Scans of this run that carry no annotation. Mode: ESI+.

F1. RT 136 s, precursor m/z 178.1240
91.0533	8
119.0472	8
123.0792	5
127.9738	7
131.0004	6
166.0556	7
166.0788	9
178.1215	100

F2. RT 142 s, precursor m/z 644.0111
262.9942	10
268.9868	8
292.8842	8
321.0026	5
364.9175	6
416.7537	17
472.7462	6
493.7102	9
541.2430	7
562.0251	9
569.6954	5
574.4557	10
577.6884	9
585.6518	8
602.0414	7
612.6735	5
619.0501	6
620.5092	8
640.9920	18
644.0143	100

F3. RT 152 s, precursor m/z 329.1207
149.0232	7
174.9496	8
182.0596	57
183.9155	7
184.0492	9
184.0764	7
194.0560	8
204.2526	6
210.0516	22
210.0918	33
212.1019	9
223.0615	13
238.0849	100
239.0862	23
240.0749	10
255.8909	6
258.1019	7
265.8654	6
282.0235	7
282.0769	52
284.0585	8
284.1257	19
286.1386	12
310.1062	78
311.1054	16
322.9433	8
327.1617	8
329.1191	17

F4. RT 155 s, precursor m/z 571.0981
204.0427	2
279.0916	8
293.0120	18
294.0147	2
301.0723	100
302.0729	15
303.0705	5
363.0165	2

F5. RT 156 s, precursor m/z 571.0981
279.0903	4
293.0127	15
294.0177	2
301.0731	100
302.0746	18
303.0723	4

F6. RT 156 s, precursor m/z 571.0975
279.0880	4
293.0122	17
294.0139	3
301.0723	100
302.0747	14
303.0713	3

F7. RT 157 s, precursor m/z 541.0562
156.0110	44
157.0115	2
271.0313	100
272.0324	13
273.0271	9

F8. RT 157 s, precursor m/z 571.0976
293.0121	20
294.0130	2
295.0106	2
301.0723	100
302.0764	16
303.0684	5

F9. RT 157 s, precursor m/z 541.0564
156.0104	49
157.0129	3
158.0081	2
271.0308	100
272.0343	12
273.0288	8

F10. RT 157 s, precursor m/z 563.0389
156.0094	13
204.0468	4
271.0324	8
279.0926	10
290.0177	2
293.0128	100
294.0140	11
295.0096	9
311.0296	2
312.0212	2
326.9853	3
328.9808	2
345.0035	6
346.9945	3
363.0096	11

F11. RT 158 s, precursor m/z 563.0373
156.0111	6
271.0303	14
272.0337	2
279.0892	5
292.9665	4
293.0124	100
294.0130	11
295.0077	6
311.0231	9
345.0007	5
363.0092	4

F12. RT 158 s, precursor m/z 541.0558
108.0431	3
156.0103	39
157.0119	3
271.0311	100
272.0356	13
273.0265	5

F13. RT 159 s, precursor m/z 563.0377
156.0082	3
163.0277	4
213.0133	3
219.1783	3
231.9934	3
235.9801	4
238.8586	3
270.9973	3
271.0303	3
271.9069	3
272.0095	2
273.0412	3
286.0292	2
293.0139	100
294.0167	12
295.0121	13
295.1086	3
295.2028	3
311.0140	3
329.0179	3
363.0093	4
365.1606	3
401.0186	4
407.9516	2
480.9233	3
514.9227	3
522.3148	3
560.0509	3

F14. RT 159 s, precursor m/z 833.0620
209.1152	4
250.9565	5
279.0943	8
292.9678	5
293.0119	100
294.0128	18
295.0241	8
326.9840	4
480.0631	6
483.4310	5
518.8096	4
560.0931	4
561.0220	4
563.0371	21
564.0528	6
599.9937	4
613.9985	4
644.9395	6
653.4587	5
659.0397	6
659.9283	4
665.9811	6
672.5914	4
681.4758	5
703.8521	6
722.8206	5
744.4438	4
762.3821	4

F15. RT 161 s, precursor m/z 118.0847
96.9963	8
118.0856	100

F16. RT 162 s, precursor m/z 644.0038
185.0825	86
251.0212	59
261.0283	59
316.9824	49
333.0972	89
356.7994	51
413.9777	59
454.8060	43
477.9911	43
564.8165	57
585.8610	65
587.2460	57
602.0184	78
611.0768	84
641.0224	100

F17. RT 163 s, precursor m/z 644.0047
90.9758	47
140.0642	36
199.0285	50
212.9001	44
251.0705	30
302.1075	39
306.2840	47
378.9768	37
395.7894	33
433.1094	33
433.1410	36
468.9986	52
505.8002	27
513.2025	41
514.1890	30
523.0465	31
548.8358	31
557.2657	39
582.8046	30
585.0257	34
593.0627	37
598.0497	45
599.5173	52
601.8760	44
602.0073	100
602.6016	41
610.8974	28
640.9902	41

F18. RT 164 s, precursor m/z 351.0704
84.9603	7
131.0608	10
150.0912	8
152.9690	7
172.0864	16
173.0951	17
186.0900	8
187.0968	7
189.9628	6
221.9946	11
227.0362	11
237.0493	10
239.0418	7
255.9283	5
271.0397	8
288.1186	9
302.9341	10
304.8756	6
308.9281	13
327.0659	9
331.0392	6
336.1478	5
337.9915	8
338.9557	5
349.0154	8
349.1811	8
351.0689	100

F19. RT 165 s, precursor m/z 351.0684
99.9906	5
120.0605	7
160.0763	11
166.0463	8
173.0933	33
174.0960	9
177.1086	8
178.1030	8
190.9939	11
199.1616	7
202.0869	6
205.0795	6
225.9109	7
232.9255	7
254.9303	7
270.9200	11
289.9745	5
293.1379	11
297.9106	11
299.9267	5
305.0233	7
311.0601	7
330.8290	6
333.2886	12
340.3722	11
348.9969	6
349.0863	18
351.0685	100

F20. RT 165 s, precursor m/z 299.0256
89.0586	26
116.0105	26
120.0432	58
138.0525	25
148.0503	22
158.9364	25
184.0078	100
188.0372	25
207.9380	31
233.0704	36
250.9354	28
283.1638	30

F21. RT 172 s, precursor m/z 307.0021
92.0499	4
156.0079	5
167.9618	2
169.1041	2
171.0129	2
175.0950	2
182.0575	2
184.0728	2
187.9669	2
194.0988	2
210.0553	2
210.0862	3
258.1500	3
282.0737	2
285.9290	2
286.7706	3
287.9705	2
289.0103	2
304.9955	5
305.1452	3
305.2148	2
307.0022	100

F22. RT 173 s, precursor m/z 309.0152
130.0496	3
182.0535	3
192.1122	3
197.9580	2
204.8870	2
210.0591	9
210.0903	6
222.0145	3
238.0834	6
239.0956	5
274.1033	3
282.0760	8
299.8954	4
304.6851	3
304.8835	3
307.0020	100

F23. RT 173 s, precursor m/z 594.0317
307.0009	100
308.0041	16
308.9990	43
309.9999	5
310.9970	2
325.0087	2

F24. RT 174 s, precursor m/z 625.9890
125.9890	2
241.9422	3
242.9307	4
245.9330	6
246.9201	7
247.9304	4
265.9463	3
269.9380	3
288.9554	2
290.9264	4
331.9523	4
352.9417	3
393.9676	4
394.9733	4
395.9793	2
413.9816	2
456.9898	2
475.9907	2
477.9880	3
478.9834	3
540.0109	2
541.0054	7
559.0156	4
622.0284	27
622.9401	2
623.0299	100
624.0316	22

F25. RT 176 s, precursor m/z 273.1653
126.0901	5
154.8816	6
164.9349	8
175.1169	8
190.9160	7
204.9599	7
218.9327	11
229.9995	7
244.8413	6
254.2467	6
267.9330	7
273.1678	100

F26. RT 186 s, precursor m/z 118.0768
117.0700	17
118.0848	100

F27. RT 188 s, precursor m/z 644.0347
128.9493	64
130.9773	64
156.8819	55
175.0374	67
204.0043	43
246.9202	60
248.9116	100
248.9769	67
251.9887	62
271.0209	43
305.3419	88
330.9607	50
356.1185	45
375.9568	55
384.9746	48
455.9915	60
460.9223	50
477.8413	57
490.8344	43
515.7068	50
542.8805	52
543.7520	45
553.1147	45
556.9316	48
561.0391	71
577.0177	62
605.3264	60
641.0051	74

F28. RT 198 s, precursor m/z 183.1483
91.0532	4
97.9668	8
97.9892	5
101.9482	7
102.9462	8
113.9621	10
131.9725	7
132.1185	8
141.9038	7
153.0973	7
156.1363	100
157.1372	5
158.1458	4
158.9726	6
159.9633	10
183.1465	79

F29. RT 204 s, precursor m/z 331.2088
109.0999	2
137.0965	2
138.0113	3
151.0970	2
154.0049	2
168.0763	2
170.9073	2
179.1073	3
192.8888	2
217.0408	2
225.9408	2
245.1061	2
259.0822	2
269.0649	3
281.0706	2
290.0019	2
307.2085	3
312.8895	1
313.0379	2
313.1862	2
329.1898	19
329.6608	3
331.2069	100

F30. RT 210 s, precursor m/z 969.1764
156.0771	6
198.0370	3
306.0596	5
311.0789	25
312.0868	7
330.9568	4
333.0602	16
335.0858	5
349.0295	7
355.0443	87
356.0546	4
367.0368	25
368.0317	3
369.0298	5
385.0428	51
386.0532	9
387.0453	6
508.5614	4
514.0704	7
605.1138	3
655.0530	4
659.0342	4
659.1050	100
660.1086	32
661.1063	15
662.1060	6
663.1166	4
665.1094	4

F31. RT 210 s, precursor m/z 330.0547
92.0504	8
108.0428	6
121.0981	4
127.0467	11
154.0563	4
156.0094	19
156.0731	5
162.0081	4
173.0400	6
184.0218	6
211.9969	5
214.0276	6
215.1174	6
231.9975	7
232.0411	7
245.1026	9
247.9768	4
248.0388	5
256.0734	6
271.0551	5
273.0741	4
283.9228	6
288.0469	5
294.7400	9
311.0767	30
312.0923	6
321.9970	5
330.0544	100

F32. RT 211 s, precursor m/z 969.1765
117.0669	4
299.1359	5
306.0605	6
311.0781	28
333.0602	34
334.0685	6
341.0185	4
355.0451	81
367.0363	21
368.0397	6
369.0152	11
370.0233	8
372.0305	5
376.0294	5
385.0482	57
386.0536	13
387.0457	6
513.0836	5
514.0681	7
579.5229	5
659.0129	7
659.1000	100
660.0997	29
661.1080	11
662.0981	5
665.1221	6
681.1007	6
689.0606	4

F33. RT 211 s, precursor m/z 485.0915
156.0118	11
156.0744	21
173.0765	18
199.0171	6
228.0107	5
238.0444	5
245.1108	7
290.9393	9
306.0619	9
311.0801	100
312.0369	8
312.0869	13
313.0712	9
321.0336	6
330.0567	18
331.0450	7
339.0643	6
349.0244	12
349.0656	6
355.0292	5
359.0206	6
367.0361	34
369.0142	11
370.0218	7
385.0445	68
387.0291	8
389.0163	7
404.0701	6

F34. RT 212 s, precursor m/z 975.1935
311.0763	4
333.0622	12
334.0627	2
355.0439	100
356.0451	12
357.0448	3
385.0466	2
661.1056	2
665.1245	12
666.1191	5
667.1129	2
687.1021	2

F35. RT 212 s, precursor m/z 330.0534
109.0459	3
127.0481	12
133.0607	9
154.0659	4
156.0103	17
156.0785	14
162.9964	5
193.0252	5
203.0333	3
212.0333	10
216.1028	5
228.0987	4
233.0675	4
234.0250	3
245.1060	5
249.0368	5
249.1237	3
283.0239	3
296.1530	4
298.0115	4
303.9074	6
304.9008	3
307.0718	3
310.0573	5
311.0800	16
312.0858	4
319.9730	6
330.0547	100

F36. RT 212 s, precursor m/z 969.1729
195.9672	6
311.0756	26
312.0815	11
333.0613	20
349.0280	17
352.0201	9
354.9839	7
355.0418	100
356.0507	8
367.0350	10
368.0393	10
370.0172	10
371.0346	6
385.0532	49
403.0506	7
439.9938	6
441.1748	5
529.2210	8
657.1974	6
659.1030	84
660.1042	17
660.7845	8
661.1105	17
662.0959	8
665.1278	7
681.0695	9
684.1274	8
938.0500	7

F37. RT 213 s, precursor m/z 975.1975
311.0799	3
333.0622	16
334.0630	3
355.0441	100
356.0477	11
357.0359	8
661.0947	5
665.1176	15
666.1147	3
667.1149	4

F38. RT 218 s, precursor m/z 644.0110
80.9460	9
156.0129	9
163.0906	9
257.0903	7
260.9028	9
268.9676	10
319.1896	10
347.0319	7
366.7688	7
451.1185	6
475.5135	10
491.9475	10
530.0054	10
533.9485	11
540.9374	10
546.8339	8
554.5930	9
556.1135	6
582.8096	8
596.8962	8
597.8940	11
598.9432	11
600.9724	7
602.0172	7
610.7886	12
617.9769	6
640.9919	11
644.0115	100

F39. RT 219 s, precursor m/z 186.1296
74.9819	8
75.0262	8
79.0271	10
118.9459	6
119.0506	5
121.0671	6
124.0866	5
141.9805	7
145.1082	10
163.1130	100
163.9424	4
164.1118	17
167.1430	5
181.1201	4
181.9506	14

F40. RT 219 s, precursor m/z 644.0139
224.0706	9
228.8775	9
234.9413	6
241.8917	10
247.0741	7
249.9030	9
351.9117	7
361.0122	7
363.0840	8
374.0862	7
377.0205	13
380.8345	11
405.2088	9
443.1088	7
462.7924	7
472.0152	7
485.3289	7
518.0009	8
519.8102	9
554.9021	7
578.9978	7
579.1058	8
600.9582	9
602.0189	8
609.7067	7
637.9681	8
640.9893	7
644.0078	100

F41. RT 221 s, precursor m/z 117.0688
74.9401	20
115.0515	53
117.0718	100

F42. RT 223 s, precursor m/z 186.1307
76.0291	13
77.0044	8
97.0435	8
98.9870	9
100.0614	6
127.0807	9
131.9375	7
145.9314	8
152.0204	9
158.9274	7
163.1132	100
164.1164	14
166.9431	5
181.1226	14
181.9562	11
186.1283	30

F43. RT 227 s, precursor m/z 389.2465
113.0583	3
137.0930	5
149.1262	3
184.9567	3
243.0202	3
247.9315	4
248.1114	2
254.1467	2
254.9634	2
255.0406	2
262.9274	2
289.2357	2
314.9403	3
321.0741	3
328.9500	2
331.2078	4
344.8607	3
347.0354	4
347.1843	2
366.9950	2
371.2273	2
387.1741	2
387.2355	21
389.2510	100

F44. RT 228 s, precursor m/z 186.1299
75.0254	28
84.9351	7
89.0412	18
97.0455	8
107.0491	12
109.0975	7
127.0948	8
135.9453	6
143.0877	13
145.1029	14
146.1094	10
163.1161	100
164.1116	10
166.9526	10
176.9411	13
179.9437	7
181.1281	20
182.0734	7
186.1296	37

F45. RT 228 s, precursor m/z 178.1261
91.0477	12
97.0374	7
119.0472	16
121.1001	5
135.9628	7
155.9736	8
178.1231	100

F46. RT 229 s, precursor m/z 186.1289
75.0225	11
79.0177	8
81.0686	7
83.0864	15
85.0435	7
90.9473	7
95.0143	7
107.0502	17
111.0850	7
113.0959	5
121.0721	7
127.0922	19
128.0649	7
135.9886	8
145.1031	14
159.9643	5
163.0930	4
163.1162	100
164.1169	15
165.1142	5
181.1280	33
181.9499	7
182.1305	7
186.1317	26

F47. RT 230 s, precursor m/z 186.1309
75.0269	20
79.0213	5
83.0499	5
89.0425	7
95.0163	5
99.0597	5
125.9333	4
127.0979	15
133.9294	5
139.0597	3
139.0783	6
145.1042	27
159.1117	4
161.1017	5
161.9712	5
163.0856	6
163.1144	100
165.1132	3
180.9996	8
181.1264	26
181.9836	4
186.1303	10

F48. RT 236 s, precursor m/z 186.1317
75.0279	5
79.0211	4
89.0408	6
100.0608	6
108.0527	5
115.9727	4
117.0753	5
127.0912	22
128.0946	7
145.1031	30
158.1383	3
159.9656	6
161.0994	6
163.1145	100
163.9626	3
164.1159	10
165.0914	6
165.1086	10
181.1247	50
186.1279	20

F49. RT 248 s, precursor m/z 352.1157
95.0784	6
136.9712	9
143.0494	5
212.0612	5
223.1048	4
226.8709	4
227.2012	8
236.0610	5
262.0804	5
264.0010	6
278.1840	4
278.9471	3
300.0742	3
306.8878	3
306.9965	8
309.0243	5
312.1252	4
324.0806	5
324.9434	7
328.9984	10
334.0979	7
348.0866	5
350.0973	25
352.1143	100

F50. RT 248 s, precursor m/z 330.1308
91.0562	7
123.0094	8
123.1145	6
125.0310	6
146.0584	6
166.0657	4
168.0850	5
228.1000	4
243.8885	6
282.0684	11
283.0745	5
284.0870	100
285.0947	11
300.0950	4
302.1021	19
315.1368	4
328.1186	4
330.1306	14

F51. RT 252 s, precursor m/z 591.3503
129.0663	3
155.0824	7
171.8926	4
175.2070	4
191.0394	3
191.0878	3
205.1031	6
218.1079	3
220.1155	3
221.1467	3
225.0732	5
233.1342	21
234.1337	7
245.1341	3
249.1541	6
276.1778	3
278.1898	100
279.1900	27
280.1547	4
311.0134	4
348.8546	6
370.9878	3
405.1082	3
478.0070	3
545.8995	3
546.9818	3
569.1365	3
588.2221	3

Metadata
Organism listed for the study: Homo sapiens
Mass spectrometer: maXis
Study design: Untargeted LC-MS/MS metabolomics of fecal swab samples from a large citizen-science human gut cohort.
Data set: AmericanGut3K dataset
